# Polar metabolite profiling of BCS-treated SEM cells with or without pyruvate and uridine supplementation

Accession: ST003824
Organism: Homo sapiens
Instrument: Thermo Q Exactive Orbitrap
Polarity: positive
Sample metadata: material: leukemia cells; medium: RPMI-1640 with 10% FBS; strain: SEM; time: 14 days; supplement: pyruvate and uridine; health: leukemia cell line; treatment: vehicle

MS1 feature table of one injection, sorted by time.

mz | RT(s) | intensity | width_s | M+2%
242.065 | 342 | 8.9e4 | 7 | -
136.075 | 342 | 7.0e4 | 40 | -
171.076 | 342 | 6.9e4 | 13 | -
209.059 | 342 | 6.7e4 | 22 | -
320.044 | 342 | 6.2e4 | 82 | -
103.955 | 342 | 3.8e4 | 41 | -
275.087 | 344 | 4.8e5 | 19 | -
528.073 | 344 | 4.4e5 | 18 | -
153.042 | 344 | 3.3e5 | 23 | -
631.798 | 344 | 3.2e5 | 9 | -
454.053 | 344 | 3.0e5 | 9 | -
535.090 | 344 | 3.0e5 | 18 | -
146.980 | 344 | 2.6e5 | 101 | -
141.066 | 344 | 1.6e5 | 10 | -
438.058 | 344 | 1.4e5 | 12 | -
304.050 | 344 | 1.4e5 | 75 | -
132.096 | 344 | 1.4e5 | 10 | -
329.060 | 344 | 1.2e5 | 7 | -
239.065 | 344 | 1.1e5 | 19 | -
122.005 | 344 | 8.9e4 | 85 | -
302.988 | 344 | 8.2e4 | 32 | -
285.071 | 344 | 8.0e4 | 7 | -
180.145 | 344 | 7.7e4 | 12 | -
697.014 | 344 | 7.4e4 | 16 | -
137.071 | 344 | 4.8e4 | 62 | -
145.985 | 344 | 3.7e4 | 9 | -
352.016 | 345 | 4.7e5 | 24 | 9
350.001 | 345 | 3.1e5 | 91 | -
348.993 | 345 | 2.5e5 | 12 | -
382.999 | 345 | 2.3e5 | 75 | -
271.038 | 345 | 2.0e5 | 13 | -
672.826 | 345 | 2.0e5 | 6 | -
346.977 | 345 | 1.7e5 | 38 | -
353.004 | 345 | 1.7e5 | 78 | -
155.081 | 345 | 1.3e5 | 18 | -
745.866 | 345 | 9.6e4 | 9 | -
215.066 | 345 | 8.9e4 | 35 | -
752.879 | 345 | 8.7e4 | 6 | -
332.998 | 345 | 8.5e4 | 18 | -
165.995 | 345 | 7.7e4 | 69 | -
406.013 | 345 | 7.6e4 | 54 | -
164.055 | 345 | 5.8e4 | 19 | -
124.021 | 345 | 5.6e4 | 46 | -
221.138 | 345 | 5.5e4 | 41 | -
382.014 | 345 | 5.4e4 | 9 | -
76.075 | 345 | 5.1e4 | 10 | -
123.013 | 345 | 4.8e4 | 43 | -
150.000 | 346 | 1.6e5 | 18 | -
418.947 | 346 | 8.0e4 | 21 | -
186.076 | 346 | 5.8e4 | 22 | -
158.081 | 346 | 5.6e4 | 31 | -
197.044 | 346 | 5.2e4 | 15 | -
363.026 | 346 | 5.2e4 | 9 | -
203.062 | 346 | 4.4e4 | 9 | -
215.055 | 348 | 3.9e5 | 16 | -
209.092 | 348 | 2.0e5 | 12 | -
287.086 | 348 | 1.8e5 | 19 | -
732.997 | 348 | 8.5e4 | 32 | -
289.136 | 348 | 7.4e4 | 13 | -
142.050 | 348 | 7.1e4 | 27 | -
192.065 | 348 | 6.6e4 | 13 | -
155.045 | 348 | 6.4e4 | 15 | -
191.027 | 348 | 5.8e4 | 18 | -
786.592 | 348 | 4.9e4 | 46 | -
151.008 | 348 | 4.4e4 | 29 | -
163.071 | 349 | 1.6e5 | 18 | -
788.608 | 349 | 1.3e5 | 34 | -
243.054 | 349 | 1.1e5 | 50 | -
310.110 | 349 | 7.9e4 | 62 | -
664.453 | 349 | 7.7e4 | 53 | -
90.547 | 349 | 7.6e4 | 27 | -
277.102 | 349 | 7.4e4 | 18 | -
147.091 | 349 | 6.7e4 | 40 | -
502.242 | 349 | 6.5e4 | 15 | -
496.937 | 349 | 6.1e4 | 15 | -
304.247 | 349 | 5.2e4 | 46 | -
87.104 | 349 | 4.8e4 | 9 | -
123.091 | 349 | 3.6e4 | 13 | -
173.055 | 351 | 3.8e5 | 28 | -
250.987 | 351 | 2.3e5 | 72 | -
266.088 | 351 | 1.6e5 | 18 | -
130.061 | 351 | 1.5e5 | 27 | -
106.086 | 351 | 1.3e5 | 19 | -
252.049 | 351 | 8.3e4 | 91 | -
459.973 | 351 | 5.6e4 | 15 | -
133.086 | 351 | 5.1e4 | 44 | -
184.112 | 351 | 5.0e4 | 19 | -
222.112 | 351 | 4.7e4 | 18 | -
193.001 | 351 | 4.6e4 | 12 | -
239.138 | 352 | 5.4e5 | 70 | -
404.980 | 352 | 1.8e5 | 27 | -
190.082 | 352 | 1.6e5 | 25 | -
172.133 | 352 | 1.6e5 | 96 | -
118.081 | 352 | 1.2e5 | 19 | -
760.575 | 352 | 1.1e5 | 31 | -
284.098 | 352 | 9.4e4 | 15 | -
195.076 | 352 | 7.7e4 | 44 | -
123.100 | 352 | 5.3e4 | 16 | -
648.457 | 352 | 4.8e4 | 38 | -
219.174 | 352 | 4.2e4 | 28 | -
680.472 | 354 | 1.1e5 | 34 | -
190.049 | 354 | 1.0e5 | 214 | -
203.055 | 354 | 9.1e4 | 34 | -
189.050 | 354 | 8.3e4 | 19 | -
293.040 | 354 | 8.1e4 | 29 | -
313.175 | 354 | 8.1e4 | 28 | -
188.055 | 354 | 7.7e4 | 40 | -
358.366 | 354 | 7.2e4 | 126 | -
759.213 | 354 | 6.5e4 | 145 | -
85.028 | 354 | 5.9e4 | 15 | -
515.411 | 354 | 5.3e4 | 18 | -
137.096 | 354 | 4.1e4 | 9 | -
263.075 | 355 | 4.8e5 | 22 | -
130.086 | 355 | 2.3e5 | 19 | -
245.065 | 355 | 1.6e5 | 24 | -
198.148 | 355 | 8.0e4 | 66 | -
168.089 | 355 | 7.2e4 | 16 | -
789.611 | 355 | 6.9e4 | 38 | -
207.061 | 355 | 6.8e4 | 16 | -
139.049 | 355 | 6.5e4 | 56 | -
228.122 | 355 | 6.5e4 | 58 | -
274.273 | 355 | 6.5e4 | 67 | -
193.133 | 355 | 5.6e4 | 72 | -
203.062 | 355 | 5.4e4 | 39 | -
344.205 | 355 | 5.2e4 | 10 | -
272.185 | 355 | 4.8e4 | 41 | -
691.988 | 355 | 4.3e4 | 15 | -
270.278 | 355 | 3.9e4 | 7 | -
162.076 | 357 | 3.4e5 | 21 | -
118.081 | 357 | 2.7e5 | 10 | -
194.084 | 357 | 1.4e5 | 37 | -
229.198 | 357 | 1.3e5 | 65 | -
212.164 | 357 | 1.0e5 | 55 | -
459.068 | 357 | 9.9e4 | 47 | -
188.128 | 357 | 7.3e4 | 133 | -
403.303 | 357 | 7.3e4 | 95 | -
631.046 | 357 | 6.9e4 | 31 | -
120.093 | 357 | 6.7e4 | 10 | -
185.117 | 357 | 6.2e4 | 124 | -
101.071 | 357 | 6.2e4 | 61 | -
761.578 | 357 | 5.4e4 | 24 | -
186.112 | 357 | 5.2e4 | 43 | -
195.137 | 357 | 5.2e4 | 75 | -
400.241 | 357 | 5.0e4 | 18 | -
112.075 | 357 | 4.9e4 | 37 | -
196.060 | 357 | 4.7e4 | 27 | -
94.065 | 357 | 4.6e4 | 35 | -
189.993 | 357 | 3.7e4 | 18 | -
231.097 | 358 | 5.4e5 | 31 | -
283.037 | 358 | 4.5e5 | 43 | -
187.180 | 358 | 1.7e5 | 58 | -
259.092 | 358 | 1.1e5 | 19 | -
118.079 | 358 | 1.0e5 | 16 | -
166.071 | 358 | 1.0e5 | 44 | -
361.122 | 358 | 8.4e4 | 31 | -
159.157 | 358 | 7.0e4 | 19 | -
312.114 | 358 | 6.7e4 | 62 | -
276.195 | 358 | 6.2e4 | 55 | -
207.123 | 358 | 6.0e4 | 64 | -
164.143 | 358 | 6.0e4 | 22 | -
200.037 | 358 | 5.9e4 | 45 | -
230.174 | 358 | 5.6e4 | 49 | -
247.042 | 358 | 5.0e4 | 22 | -
294.226 | 358 | 4.9e4 | 18 | -
281.139 | 358 | 4.5e4 | 15 | -
147.080 | 358 | 4.2e4 | 13 | -
681.475 | 358 | 3.9e4 | 15 | -
127.072 | 360 | 5.1e5 | 15 | -
247.166 | 360 | 3.1e5 | 147 | -
206.066 | 360 | 2.0e5 | 31 | -
139.124 | 360 | 1.4e5 | 19 | -
139.075 | 360 | 1.0e5 | 28 | -
391.001 | 360 | 9.1e4 | 34 | -
139.112 | 360 | 9.1e4 | 25 | -
227.183 | 360 | 8.9e4 | 67 | -
200.164 | 360 | 8.9e4 | 47 | -
198.185 | 360 | 7.8e4 | 64 | -
228.231 | 360 | 7.8e4 | 152 | -
200.128 | 360 | 7.3e4 | 49 | -
138.091 | 360 | 7.0e4 | 43 | -
279.092 | 360 | 6.7e4 | 68 | -
722.503 | 360 | 6.5e4 | 117 | -
132.061 | 360 | 5.9e4 | 9 | -
267.195 | 360 | 5.5e4 | 63 | -
207.017 | 360 | 5.5e4 | 22 | -
71.085 | 360 | 5.1e4 | 16 | -
227.138 | 360 | 5.1e4 | 47 | -
230.139 | 360 | 4.9e4 | 49 | -
177.112 | 360 | 4.8e4 | 85 | -
91.113 | 360 | 4.6e4 | 9 | -
165.113 | 360 | 4.5e4 | 9 | -
175.148 | 360 | 4.5e4 | 24 | -
297.241 | 360 | 4.3e4 | 30 | -
199.096 | 360 | 4.3e4 | 6 | -
285.205 | 360 | 4.1e4 | 44 | -
180.102 | 360 | 4.0e4 | 25 | -
176.139 | 361 | 5.0e5 | 18 | -
244.190 | 361 | 3.5e5 | 76 | -
630.044 | 361 | 2.6e5 | 34 | -
836.905 | 361 | 2.4e5 | 34 | 37
91.107 | 361 | 2.0e5 | 15 | -
663.449 | 361 | 1.6e5 | 58 | -
370.231 | 361 | 1.1e5 | 21 | -
113.071 | 361 | 9.4e4 | 31 | -
214.180 | 361 | 9.3e4 | 62 | -
852.878 | 361 | 8.8e4 | 21 | -
300.063 | 361 | 8.1e4 | 38 | -
151.111 | 361 | 7.6e4 | 78 | -
142.122 | 361 | 7.1e4 | 147 | -
235.153 | 361 | 7.1e4 | 190 | -
156.138 | 361 | 5.8e4 | 25 | -
210.112 | 361 | 5.2e4 | 24 | -
202.107 | 361 | 5.1e4 | 19 | -
326.252 | 361 | 5.0e4 | 43 | -
216.195 | 361 | 4.7e4 | 25 | -
445.175 | 361 | 4.4e4 | 16 | -
199.180 | 363 | 5.0e5 | 28 | -
134.117 | 363 | 2.1e5 | 27 | -
74.086 | 363 | 9.1e4 | 16 | -
219.056 | 363 | 7.7e4 | 59 | -
202.143 | 363 | 7.4e4 | 7 | -
383.215 | 363 | 6.6e4 | 46 | -
153.066 | 363 | 5.8e4 | 41 | -
123.117 | 363 | 5.4e4 | 76 | -
165.091 | 363 | 5.0e4 | 19 | -
174.076 | 363 | 4.8e4 | 24 | -
109.101 | 363 | 4.8e4 | 18 | -
251.200 | 363 | 4.6e4 | 16 | -
261.242 | 363 | 4.2e4 | 15 | -
126.055 | 363 | 4.0e4 | 10 | -
115.123 | 363 | 3.7e4 | 19 | -
233.076 | 364 | 3.2e5 | 55 | -
192.050 | 364 | 2.9e5 | 27 | -
118.082 | 364 | 2.8e5 | 10 | -
320.076 | 364 | 1.6e5 | 22 | -
516.036 | 364 | 1.5e5 | 25 | -
138.122 | 364 | 1.3e5 | 19 | -
224.076 | 364 | 1.3e5 | 31 | -
304.149 | 364 | 1.1e5 | 16 | -
133.099 | 364 | 1.1e5 | 16 | -
118.121 | 364 | 8.7e4 | 31 | -
211.169 | 364 | 8.0e4 | 44 | -
294.081 | 364 | 7.4e4 | 13 | -
180.145 | 364 | 7.2e4 | 13 | -
482.403 | 364 | 5.9e4 | 12 | -
103.955 | 364 | 5.8e4 | 61 | -
173.128 | 364 | 5.5e4 | 15 | -
208.169 | 364 | 5.0e4 | 47 | -
533.442 | 364 | 5.0e4 | 18 | -
123.040 | 364 | 5.0e4 | 38 | -
433.037 | 364 | 4.9e4 | 9 | -
168.065 | 364 | 3.7e4 | 12 | -
296.130 | 366 | 2.5e5 | 195 | -
131.081 | 366 | 2.3e5 | 38 | -
311.166 | 366 | 1.2e5 | 15 | -
185.128 | 366 | 1.1e5 | 91 | -
363.170 | 366 | 8.5e4 | 72 | -
270.102 | 366 | 5.6e4 | 55 | -
277.200 | 366 | 5.3e4 | 94 | -
137.112 | 366 | 5.1e4 | 15 | -
169.122 | 366 | 5.1e4 | 10 | -
294.115 | 366 | 4.8e4 | 33 | -
107.070 | 366 | 4.7e4 | 16 | -
177.142 | 366 | 4.1e4 | 7 | -
184.133 | 366 | 3.9e4 | 12 | -
134.106 | 367 | 1.2e5 | 16 | -
90.066 | 367 | 1.1e5 | 12 | -
377.248 | 367 | 8.4e4 | 18 | -
200.184 | 367 | 7.4e4 | 22 | -
221.091 | 367 | 6.7e4 | 42 | -
384.293 | 367 | 5.4e4 | 22 | -
118.053 | 367 | 4.9e4 | 7 | -
83.085 | 367 | 4.5e4 | 63 | -
125.096 | 367 | 4.3e4 | 68 | -
185.164 | 369 | 5.3e5 | 24 | -
157.170 | 369 | 1.4e5 | 40 | -
210.060 | 369 | 1.1e5 | 27 | -
342.058 | 369 | 7.4e4 | 28 | -
292.113 | 369 | 6.5e4 | 15 | -
294.226 | 369 | 4.5e4 | 10 | -
155.054 | 370 | 1.6e5 | 15 | -
611.178 | 370 | 6.2e4 | 268 | -
101.115 | 370 | 5.6e4 | 54 | -
150.112 | 370 | 4.2e4 | 13 | -
368.262 | 370 | 4.0e4 | 13 | -
172.116 | 372 | 1.6e5 | 78 | -
421.320 | 372 | 4.0e4 | 13 | -
198.076 | 372 | 3.7e4 | 15 | -
338.087 | 373 | 7.3e4 | 22 | -
344.205 | 373 | 3.7e4 | 16 | -
284.098 | 375 | 4.6e4 | 16 | -
213.148 | 375 | 4.1e4 | 16 | -
283.174 | 375 | 4.0e4 | 18 | -
120.061 | 375 | 4.0e4 | 7 | -
75.055 | 375 | 3.9e4 | 12 | -
138.076 | 376 | 3.4e5 | 30 | -
90.055 | 376 | 2.8e5 | 30 | -
221.112 | 376 | 9.7e4 | 28 | -
145.072 | 376 | 6.3e4 | 10 | -
237.195 | 376 | 5.9e4 | 36 | -
358.195 | 376 | 5.1e4 | 19 | -
168.069 | 376 | 4.4e4 | 33 | -
156.065 | 378 | 1.5e5 | 22 | -
156.077 | 378 | 1.0e5 | 22 | -
138.054 | 378 | 8.9e4 | 9 | -
249.107 | 378 | 5.6e4 | 21 | -
277.102 | 378 | 5.5e4 | 10 | -
782.952 | 378 | 4.9e4 | 36 | -
304.247 | 378 | 4.7e4 | 65 | -
240.152 | 378 | 4.1e4 | 28 | -
482.403 | 378 | 4.1e4 | 27 | -
84.044 | 379 | 3.0e5 | 31 | -
143.081 | 379 | 2.7e5 | 28 | -
216.086 | 379 | 8.1e4 | 44 | -
239.086 | 379 | 7.2e4 | 21 | -
207.159 | 379 | 4.6e4 | 53 | -
388.252 | 379 | 3.8e4 | 22 | -
260.076 | 379 | 3.6e4 | 9 | -
146.060 | 380 | 1.9e5 | 18 | -
72.044 | 380 | 1.9e5 | 43 | -
144.080 | 380 | 1.4e5 | 16 | -
156.065 | 380 | 1.3e5 | 44 | -
371.313 | 380 | 1.2e5 | 214 | -
132.080 | 380 | 1.2e5 | 16 | -
805.938 | 380 | 7.1e4 | 36 | -
209.153 | 380 | 7.1e4 | 96 | -
151.057 | 380 | 6.7e4 | 9 | -
162.112 | 380 | 6.1e4 | 18 | -
133.086 | 380 | 5.6e4 | 104 | -
227.079 | 380 | 5.5e4 | 9 | -
438.376 | 380 | 5.5e4 | 25 | -
130.065 | 380 | 5.2e4 | 22 | -
211.132 | 380 | 5.1e4 | 56 | -
156.020 | 380 | 5.0e4 | 13 | -
179.127 | 380 | 4.6e4 | 62 | -
400.241 | 380 | 4.6e4 | 48 | -
281.139 | 380 | 4.3e4 | 59 | -
119.081 | 382 | 3.6e5 | 37 | -
83.060 | 382 | 2.4e5 | 134 | -
159.091 | 382 | 1.7e5 | 18 | -
118.065 | 382 | 1.5e5 | 22 | -
111.059 | 382 | 6.6e4 | 19 | -
172.067 | 382 | 6.4e4 | 22 | -
820.910 | 382 | 6.3e4 | 31 | -
344.226 | 382 | 5.7e4 | 84 | -
336.325 | 382 | 5.0e4 | 40 | -
310.221 | 382 | 4.9e4 | 75 | -
462.145 | 382 | 4.0e4 | 21 | -
178.107 | 382 | 3.6e4 | 12 | -
155.075 | 383 | 1.7e5 | 18 | -
107.065 | 383 | 1.4e5 | 18 | -
160.017 | 383 | 7.8e4 | 18 | -
235.169 | 383 | 4.1e4 | 62 | -
137.045 | 385 | 3.7e5 | 19 | -
140.044 | 385 | 3.5e5 | 19 | -
157.071 | 385 | 2.0e5 | 19 | -
804.936 | 385 | 1.5e5 | 40 | -
150.064 | 385 | 6.2e4 | 15 | -
170.060 | 385 | 5.7e4 | 16 | -
114.066 | 385 | 5.1e4 | 16 | -
343.293 | 385 | 4.8e4 | 18 | -
189.087 | 385 | 4.1e4 | 19 | -
120.069 | 385 | 4.1e4 | 10 | -
295.056 | 385 | 4.0e4 | 27 | -
198.112 | 385 | 3.6e4 | 12 | -
204.086 | 386 | 1.7e5 | 28 | -
171.101 | 386 | 6.7e4 | 30 | -
151.057 | 386 | 6.4e4 | 7 | -
108.060 | 386 | 5.1e4 | 18 | -
648.457 | 386 | 4.2e4 | 12 | -
99.055 | 386 | 4.1e4 | 42 | -
197.117 | 386 | 4.1e4 | 16 | -
182.190 | 386 | 4.1e4 | 21 | -
311.117 | 386 | 4.1e4 | 7 | -
157.064 | 386 | 4.0e4 | 15 | -
384.293 | 386 | 3.9e4 | 45 | -
253.154 | 386 | 3.6e4 | 12 | -
157.078 | 388 | 7.3e4 | 22 | -
147.076 | 388 | 7.1e4 | 36 | -
150.052 | 388 | 5.5e4 | 18 | -
248.169 | 388 | 4.2e4 | 56 | -
184.108 | 389 | 2.6e5 | 45 | -
154.086 | 389 | 5.3e4 | 103 | -
186.148 | 389 | 5.0e4 | 73 | -
222.097 | 391 | 1.7e5 | 22 | -
156.080 | 391 | 1.1e5 | 15 | -
124.024 | 391 | 5.3e4 | 9 | -
107.070 | 391 | 4.1e4 | 45 | -
141.066 | 392 | 1.9e5 | 18 | -
186.076 | 392 | 8.3e4 | 19 | -
178.086 | 392 | 5.1e4 | 13 | -
169.122 | 392 | 4.4e4 | 54 | -
321.014 | 392 | 3.7e4 | 18 | -
244.092 | 394 | 2.5e5 | 15 | -
112.050 | 394 | 2.2e5 | 18 | -
159.076 | 394 | 2.0e5 | 20 | -
118.122 | 394 | 1.7e5 | 20 | -
772.963 | 394 | 1.0e5 | 35 | -
310.221 | 394 | 3.7e4 | 33 | -
214.071 | 395 | 4.5e5 | 64 | -
